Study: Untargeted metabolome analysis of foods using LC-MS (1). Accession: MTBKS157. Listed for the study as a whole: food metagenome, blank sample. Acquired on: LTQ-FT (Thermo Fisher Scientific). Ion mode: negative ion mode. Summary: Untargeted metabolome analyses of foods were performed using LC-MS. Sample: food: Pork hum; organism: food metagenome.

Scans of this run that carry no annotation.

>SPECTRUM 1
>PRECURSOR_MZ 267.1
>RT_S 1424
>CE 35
Mass, Int.
135.0, 999
237.1, 56

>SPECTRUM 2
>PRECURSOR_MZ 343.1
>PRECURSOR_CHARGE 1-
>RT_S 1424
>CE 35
Mass, Int.
100.8, 225
102.0, 212
112.9, 930
113.9, 148
120.1, 207
143.1, 163
150.2, 363
160.7, 222
162.0, 398
178.9, 999
180.1, 957
216.0, 200
228.3, 318
254.2, 275
275.9, 294
298.0, 737
300.2, 196
308.1, 602
325.2, 183
326.0, 632
327.3, 241
334.8, 295

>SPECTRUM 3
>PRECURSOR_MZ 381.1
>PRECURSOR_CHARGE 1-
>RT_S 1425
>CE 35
Mass, Int.
245.0, 69
261.2, 24
266.2, 235
337.2, 23
343.2, 999
345.3, 88
351.2, 114

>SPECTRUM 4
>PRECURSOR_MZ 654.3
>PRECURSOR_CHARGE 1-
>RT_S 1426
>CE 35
Mass, Int.
215.0, 40
238.1, 53
310.2, 130
376.4, 79
420.4, 114
438.2, 164
458.3, 264
465.2, 47
480.4, 38
525.6, 45
532.0, 119
542.1, 47
560.4, 42
567.3, 335
592.4, 324
593.0, 41
605.7, 227
606.5, 78
635.3, 60
636.4, 999
637.2, 41
638.9, 44

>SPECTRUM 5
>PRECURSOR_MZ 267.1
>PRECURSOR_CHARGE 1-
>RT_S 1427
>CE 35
Mass, Int.
134.9, 999
237.2, 47

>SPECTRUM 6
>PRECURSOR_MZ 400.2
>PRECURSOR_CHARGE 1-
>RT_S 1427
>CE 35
Mass, Int.
382.3, 999

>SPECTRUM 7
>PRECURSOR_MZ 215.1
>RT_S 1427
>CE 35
Mass, Int.
116.0, 350
171.1, 999
197.1, 42

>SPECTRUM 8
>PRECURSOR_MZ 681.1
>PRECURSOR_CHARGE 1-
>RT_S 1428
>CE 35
Mass, Int.
273.1, 146
322.1, 130
358.1, 413
376.2, 480
377.1, 204
384.1, 105
385.1, 250
438.2, 619
439.2, 184
456.2, 129
472.1, 519
553.0, 121
570.3, 308
571.3, 157
583.3, 864
584.2, 872
601.1, 172
602.3, 523
637.8, 453
639.3, 210
663.2, 999
664.2, 697

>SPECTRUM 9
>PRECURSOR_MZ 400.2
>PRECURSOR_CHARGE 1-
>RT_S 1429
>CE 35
Mass, Int.
382.3, 999

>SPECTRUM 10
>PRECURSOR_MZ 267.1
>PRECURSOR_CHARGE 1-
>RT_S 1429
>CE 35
Mass, Int.
135.0, 999
237.2, 75

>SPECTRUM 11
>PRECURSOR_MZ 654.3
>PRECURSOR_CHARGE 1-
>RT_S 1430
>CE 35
Mass, Int.
215.0, 114
310.2, 299
371.2, 52
376.4, 126
420.4, 84
438.4, 174
458.3, 463
489.2, 96
498.3, 133
538.7, 159
556.3, 83
567.4, 435
574.1, 52
587.1, 125
592.5, 244
605.5, 100
610.2, 81
617.5, 72
619.3, 57
631.6, 61
636.5, 999
646.1, 67

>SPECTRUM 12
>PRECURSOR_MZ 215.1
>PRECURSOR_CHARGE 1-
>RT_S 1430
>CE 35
Mass, Int.
116.0, 362
171.1, 999
197.0, 29

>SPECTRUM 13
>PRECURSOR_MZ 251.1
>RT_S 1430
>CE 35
Mass, Int.
74.0, 36
87.0, 402
101.1, 77
107.0, 28
119.0, 487
145.1, 486
163.0, 459
164.0, 64
177.1, 26
180.1, 971
205.1, 145
207.2, 999
215.1, 141
221.2, 754
233.1, 26

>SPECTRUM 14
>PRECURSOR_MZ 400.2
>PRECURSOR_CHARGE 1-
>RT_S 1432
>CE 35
Mass, Int.
382.3, 999

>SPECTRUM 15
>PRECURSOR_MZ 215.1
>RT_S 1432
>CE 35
Mass, Int.
115.9, 380
171.1, 999
197.1, 22

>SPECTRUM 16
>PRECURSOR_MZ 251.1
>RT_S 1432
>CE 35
Mass, Int.
87.0, 361
100.9, 58
118.9, 314
145.0, 409
163.0, 467
164.0, 46
180.0, 704
204.9, 137
207.2, 999
215.2, 58
221.1, 487
233.2, 29

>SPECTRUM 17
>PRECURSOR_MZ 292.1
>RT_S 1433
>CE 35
Mass, Int.
127.0, 23
248.2, 46
256.1, 21
274.1, 999
275.2, 43

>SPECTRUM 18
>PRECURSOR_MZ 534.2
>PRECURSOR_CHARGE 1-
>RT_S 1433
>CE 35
Mass, Int.
300.3, 61
318.1, 107
330.2, 148
345.3, 92
374.2, 136
375.3, 499
389.1, 61
401.3, 28
410.3, 41
418.3, 153
419.3, 999
424.2, 26
446.3, 28
454.2, 29
472.4, 87
489.5, 29
490.4, 291
498.3, 42
499.2, 26
504.3, 37
516.2, 497
517.5, 47

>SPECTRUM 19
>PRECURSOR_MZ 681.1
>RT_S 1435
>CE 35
Mass, Int.
304.2, 88
322.2, 410
358.2, 175
376.2, 369
384.1, 257
384.8, 100
438.2, 920
456.2, 147
472.4, 279
498.3, 123
552.1, 116
570.1, 647
583.3, 999
601.3, 615
618.3, 103
636.5, 236
637.6, 156
638.3, 353
644.8, 103
662.6, 674
663.3, 910
664.4, 174

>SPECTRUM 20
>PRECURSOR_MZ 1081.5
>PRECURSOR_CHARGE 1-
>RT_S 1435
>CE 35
Mass, Int.
445.0, 58
530.4, 65
574.2, 200
702.3, 48
733.5, 76
759.4, 170
771.4, 43
777.5, 819
785.3, 37
803.5, 207
815.6, 82
821.4, 552
833.2, 48
962.3, 52
975.5, 41
989.6, 35
993.6, 53
1001.3, 52
1019.5, 305
1037.4, 999
1045.4, 193
1063.5, 672

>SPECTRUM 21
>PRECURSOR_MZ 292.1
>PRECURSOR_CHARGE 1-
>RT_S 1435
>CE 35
Mass, Int.
127.0, 40
145.1, 22
248.2, 58
256.3, 30
274.1, 999
275.1, 36

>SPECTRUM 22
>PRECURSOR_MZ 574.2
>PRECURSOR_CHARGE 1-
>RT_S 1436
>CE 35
Mass, Int.
242.2, 28
329.3, 162
341.2, 53
342.3, 25
359.3, 236
369.4, 28
439.1, 26
457.3, 526
525.9, 36
528.2, 28
529.2, 33
538.3, 34
539.3, 31
543.3, 32
556.3, 999

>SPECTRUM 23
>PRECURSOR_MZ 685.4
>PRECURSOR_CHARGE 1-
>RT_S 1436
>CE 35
Mass, Int.
300.5, 44
323.3, 25
354.3, 32
393.1, 35
411.4, 60
531.3, 26
550.0, 96
550.8, 46
556.3, 104
562.2, 30
580.4, 345
587.2, 28
593.2, 26
598.5, 243
609.8, 27
625.6, 121
637.5, 55
640.6, 31
649.2, 46
655.4, 999
656.4, 35
667.5, 653

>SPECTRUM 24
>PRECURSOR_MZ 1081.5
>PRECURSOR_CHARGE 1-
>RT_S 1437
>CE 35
Mass, Int.
445.1, 35
530.2, 22
574.2, 127
720.3, 21
733.3, 56
759.4, 91
777.4, 576
803.4, 80
815.7, 22
821.5, 331
833.4, 40
918.6, 24
962.3, 98
975.5, 21
980.4, 36
993.5, 43
1001.4, 21
1019.5, 180
1037.5, 999
1045.4, 63
1063.5, 401

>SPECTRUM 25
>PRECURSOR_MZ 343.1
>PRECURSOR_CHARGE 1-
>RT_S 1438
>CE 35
Mass, Int.
101.0, 58
113.0, 246
115.0, 31
118.9, 185
130.9, 65
143.0, 162
145.0, 32
149.0, 45
160.9, 227
178.9, 999
180.9, 23
215.2, 197
227.1, 25
228.1, 26
253.0, 24
297.2, 26
298.7, 43
299.4, 50
300.5, 23
307.2, 33
324.1, 154
325.2, 87

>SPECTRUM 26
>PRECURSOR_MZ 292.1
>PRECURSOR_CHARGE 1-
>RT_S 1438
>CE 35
Mass, Int.
127.0, 33
248.2, 32
256.1, 24
274.1, 999
275.2, 31

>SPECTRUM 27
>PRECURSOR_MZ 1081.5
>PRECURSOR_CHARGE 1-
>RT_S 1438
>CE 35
Mass, Int.
556.4, 65
574.3, 203
684.2, 77
702.2, 147
728.6, 76
759.3, 186
771.4, 64
777.4, 405
778.4, 507
803.4, 253
804.5, 65
821.5, 166
822.4, 194
945.1, 135
964.6, 253
976.3, 79
994.5, 222
1020.7, 281
1023.9, 163
1037.6, 292
1038.5, 999
1064.5, 185

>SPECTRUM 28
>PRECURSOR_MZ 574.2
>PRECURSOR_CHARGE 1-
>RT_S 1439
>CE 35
Mass, Int.
242.1, 53
329.2, 121
341.2, 36
342.2, 59
359.3, 113
360.3, 22
369.4, 31
457.3, 760
486.4, 25
526.2, 51
528.6, 66
529.3, 31
538.3, 62
539.4, 37
543.4, 20
544.3, 41
555.6, 121
556.4, 999

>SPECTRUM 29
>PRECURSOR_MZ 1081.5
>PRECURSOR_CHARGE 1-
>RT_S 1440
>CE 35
Mass, Int.
401.3, 35
445.1, 24
530.3, 41
556.3, 23
574.3, 107
733.4, 31
759.4, 67
771.6, 28
777.4, 552
803.5, 145
815.5, 22
821.4, 480
918.5, 24
944.5, 24
975.0, 27
980.5, 91
993.6, 96
1001.5, 23
1019.6, 173
1037.5, 999
1045.4, 47
1063.5, 459

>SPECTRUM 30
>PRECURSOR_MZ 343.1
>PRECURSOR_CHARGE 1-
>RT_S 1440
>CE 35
Mass, Int.
101.0, 106
113.0, 183
118.8, 215
130.8, 90
142.9, 225
161.0, 162
163.2, 41
179.0, 999
215.1, 92
225.1, 23
245.1, 56
253.2, 22
254.9, 46
281.1, 34
283.1, 52
297.2, 26
298.2, 45
299.2, 86
305.0, 56
307.2, 29
324.3, 143
325.1, 87
